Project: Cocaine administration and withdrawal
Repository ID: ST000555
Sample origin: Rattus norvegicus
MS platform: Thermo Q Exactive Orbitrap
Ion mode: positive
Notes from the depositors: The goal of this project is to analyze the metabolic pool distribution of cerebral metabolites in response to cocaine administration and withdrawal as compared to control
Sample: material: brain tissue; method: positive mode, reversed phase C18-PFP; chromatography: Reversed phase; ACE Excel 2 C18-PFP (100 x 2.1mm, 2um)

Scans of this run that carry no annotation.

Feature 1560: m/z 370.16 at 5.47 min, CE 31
Tall (above 20% of base peak): [353.31	261.25	243.27]
Medium (5-20%): [335.22	257.27	189.21	352.70	337.20	161.23	233.22	259.33	287.25	351.26	203.06]

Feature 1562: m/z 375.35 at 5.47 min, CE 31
Tall (above 20% of base peak): [249.22	329.47	358.22	356.93	289.26	152.15	265.03	319.58	343.06	279.03	209.45	166.17	344.80	263.32]

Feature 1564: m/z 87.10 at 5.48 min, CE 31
Tall (above 20% of base peak): [55.08	69.09]
Medium (5-20%): [57.16]
Short (below 5%): [87.11	59.09]

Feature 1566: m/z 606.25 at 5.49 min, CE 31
Tall (above 20% of base peak): [589.45	571.46	587.18	588.71	311.29]
Medium (5-20%): [335.44	573.55	317.34	261.27	391.07	533.46	555.20	604.57]
Short (below 5%): [556.37]

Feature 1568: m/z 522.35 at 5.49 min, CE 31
Tall (above 20% of base peak): [184.08	504.42	505.07	289.10]
Medium (5-20%): [288.45	216.88	432.95	360.48	361.20]
Short (below 5%): [216.22	432.05	489.21	215.15	145.13]

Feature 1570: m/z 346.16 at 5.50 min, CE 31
Tall (above 20% of base peak): [329.08	311.30]
Short (below 5%): [313.14	285.09]

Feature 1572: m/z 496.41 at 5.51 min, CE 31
Tall (above 20% of base peak): [478.31	184.08]
Short (below 5%): [479.27]

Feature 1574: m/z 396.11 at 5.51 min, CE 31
Tall (above 20% of base peak): [379.32	287.27	378.69]
Medium (5-20%): [269.32	153.10	361.38	363.25	377.25	264.80]
Short (below 5%): [203.22	321.23	268.67	276.05	307.25]

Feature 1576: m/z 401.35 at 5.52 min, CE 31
Tall (above 20% of base peak): [383.28	369.18	385.36	307.26	311.23]
Medium (5-20%): [382.60	310.36	351.47	384.27	275.44	397.88	276.25	393.29	217.06]

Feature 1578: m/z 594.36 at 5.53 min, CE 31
Tall (above 20% of base peak): [577.00	288.84	432.81	360.86]
Medium (5-20%): [216.68	505.17]
Short (below 5%): [504.45	215.79	359.54	503.50]

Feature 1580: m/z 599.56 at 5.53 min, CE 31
Tall (above 20% of base peak): [581.02	599.54	527.48	582.00	537.39	463.22]
Medium (5-20%): [566.80	447.17	563.64	378.60	263.44	448.28	289.95	538.77]

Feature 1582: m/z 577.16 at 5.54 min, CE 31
Tall (above 20% of base peak): [575.49	501.38	520.51	521.44	502.54	517.19	558.73	472.91	562.41	515.69	519.64	435.66	557.35	530.37]
